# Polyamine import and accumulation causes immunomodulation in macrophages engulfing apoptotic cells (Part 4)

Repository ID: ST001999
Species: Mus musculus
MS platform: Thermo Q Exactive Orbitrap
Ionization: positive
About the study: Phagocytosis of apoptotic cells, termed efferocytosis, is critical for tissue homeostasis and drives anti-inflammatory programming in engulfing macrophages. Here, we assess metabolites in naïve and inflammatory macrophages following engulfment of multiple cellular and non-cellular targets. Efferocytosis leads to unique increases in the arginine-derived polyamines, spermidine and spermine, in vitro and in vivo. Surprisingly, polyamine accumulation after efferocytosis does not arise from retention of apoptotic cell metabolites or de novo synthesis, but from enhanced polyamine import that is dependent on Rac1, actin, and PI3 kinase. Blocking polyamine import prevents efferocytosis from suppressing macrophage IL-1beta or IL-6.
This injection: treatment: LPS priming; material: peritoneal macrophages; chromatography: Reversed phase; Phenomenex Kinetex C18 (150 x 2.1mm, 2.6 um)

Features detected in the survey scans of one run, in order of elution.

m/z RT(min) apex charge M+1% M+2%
179.064 4.62 8.9e4 - - -
159.102 4.62 7.1e4 - - -
164.070 4.62 6.9e4 - - -
193.998 4.62 6.1e4 - - -
176.952 4.62 8.4e4 - - -
114.022 4.62 8.1e4 - - -
162.967 4.62 6.9e4 - - -
190.984 4.62 6.1e4 - - -
136.087 4.63 6.1e4 - - -
139.047 4.63 7.7e4 - - -
137.082 4.63 7.4e4 - - -
157.988 4.63 5.6e4 - - -
91.028 4.64 2.9e5 - - -
159.975 4.64 9.3e4 - - -
182.950 4.64 7.1e4 - - -
119.086 4.65 6.9e4 - - -
173.984 4.66 8.3e4 - - -
197.153 4.66 8.0e4 - - -
188.995 4.66 7.3e4 - - -
275.888 4.66 6.7e4 - - -
143.154 4.66 6.3e4 - - -
123.049 4.66 6.2e4 - - -
175.108 4.66 5.9e4 - - -
118.967 4.67 8.4e4 - - -
131.070 4.67 6.1e4 - - -
110.017 4.67 1.8e5 - - -
154.985 4.67 1.3e5 - - -
141.954 4.67 1.1e5 - - -
159.976 4.67 8.7e4 - - -
153.127 4.67 8.0e4 - - -
302.895 4.67 6.5e4 - - -
187.959 4.67 6.5e4 - - -
113.968 4.68 1.2e5 - - -
137.096 4.68 6.5e4 - - -
137.071 4.68 6.3e4 - - -
114.961 4.68 5.6e4 - - -
111.044 4.70 6.1e4 - - -
124.039 4.71 1.4e5 - - -
164.070 4.71 8.0e4 - - -
241.215 4.71 7.2e4 - - -
104.529 4.71 6.5e4 - - -
97.065 4.71 6.4e4 - - -
185.117 4.71 6.3e4 - - -
153.054 4.71 8.0e4 - - -
140.070 4.71 7.7e4 - - -
128.046 4.71 6.5e4 - - -
314.848 4.73 7.2e4 - - -
194.979 4.73 5.4e4 - - -
260.924 4.73 6.0e4 - - -
252.943 4.74 8.1e4 - - -
73.066 4.74 7.0e4 - - -
131.070 4.74 6.4e4 - - -
124.039 4.74 1.3e5 - - -
267.901 4.74 9.8e4 - - -
126.077 4.74 9.0e4 - - -
215.979 4.74 7.2e4 - - -
183.982 4.74 7.2e4 - - -
162.967 4.74 6.6e4 - - -
136.953 4.75 1.2e5 - - -
168.990 4.75 8.8e4 - - -
126.956 4.75 7.5e4 - - -
149.023 4.75 6.9e4 - - -
138.028 4.75 6.5e4 - - -
119.014 4.75 6.1e4 - - -
176.952 4.75 6.0e4 - - -
276.026 4.75 6.0e4 - - -
83.086 4.75 5.0e4 - - -
116.082 4.75 6.5e4 - - -
144.138 4.76 6.9e4 - - -
136.112 4.76 6.8e4 - - -
113.961 4.77 1.2e5 - - -
139.047 4.77 7.0e4 - - -
136.087 4.77 6.5e4 - - -
136.062 4.78 6.8e4 - - -
313.928 4.78 6.2e4 - - -
159.102 4.78 7.3e4 - - -
97.065 4.79 7.3e4 - - -
142.966 4.79 6.9e4 - - -
125.972 4.79 6.7e4 - - -
137.082 4.79 6.7e4 - - -
69.071 4.79 6.5e4 - - -
277.933 4.79 6.1e4 - - -
234.005 4.79 6.0e4 - - -
83.050 4.79 5.3e4 - - -
124.039 4.80 1.4e5 - - -
197.117 4.80 6.8e4 - - -
126.956 4.80 6.7e4 - - -
129.055 4.80 6.4e4 - - -
111.044 4.80 6.1e4 - - -
123.049 4.80 6.3e4 - - -
169.990 4.80 5.3e4 - - -
112.520 4.81 9.2e4 - - -
162.967 4.83 5.6e4 - - -
124.039 4.84 1.3e5 - - -
97.029 4.84 8.0e4 - - -
185.117 4.84 6.5e4 - - -
179.063 4.84 6.4e4 - - -
122.068 4.84 4.8e4 - - -
256.002 4.85 7.6e4 - - -
118.032 4.85 6.5e4 - - -
104.529 4.85 6.4e4 - - -
295.870 4.85 5.7e4 - - -
91.025 4.85 5.6e4 - - -
313.927 4.85 5.0e4 - - -
186.112 4.85 5.3e4 - - -
188.127 4.86 6.4e4 - - -
137.096 4.86 6.2e4 - - -
175.090 4.86 5.3e4 - - -
141.054 4.87 6.4e4 - - -
175.108 4.87 6.0e4 - - -
145.049 4.87 5.4e4 - - -
137.071 4.88 5.9e4 - - -
141.964 4.89 8.0e4 - - -
141.102 4.89 6.9e4 - - -
157.133 4.89 6.3e4 - - -
98.962 4.89 5.9e4 - - -
157.988 4.89 5.1e4 - - -
110.017 4.89 8.9e4 - - -
267.901 4.90 7.2e4 - - -
118.967 4.90 7.1e4 - - -
119.014 4.90 5.9e4 - - -
153.077 4.90 5.7e4 - - -
85.060 4.90 5.4e4 - - -
113.007 4.90 6.5e4 - - -
159.975 4.91 6.5e4 - - -
124.039 4.93 1.6e5 - - -
331.914 4.93 7.0e4 - - -
173.985 4.93 5.5e4 - - -
107.529 4.93 5.6e4 - - -
141.055 4.94 5.4e4 - - -
178.086 4.94 5.3e4 - - -
91.505 4.94 7.0e4 - - -
330.915 4.95 6.2e4 - - -
125.972 4.95 5.8e4 - - -
355.875 4.96 6.8e4 - - -
227.164 4.96 6.2e4 - - -
171.076 4.96 6.0e4 - - -
117.102 4.96 5.7e4 - - -
173.977 4.97 7.2e4 - - -
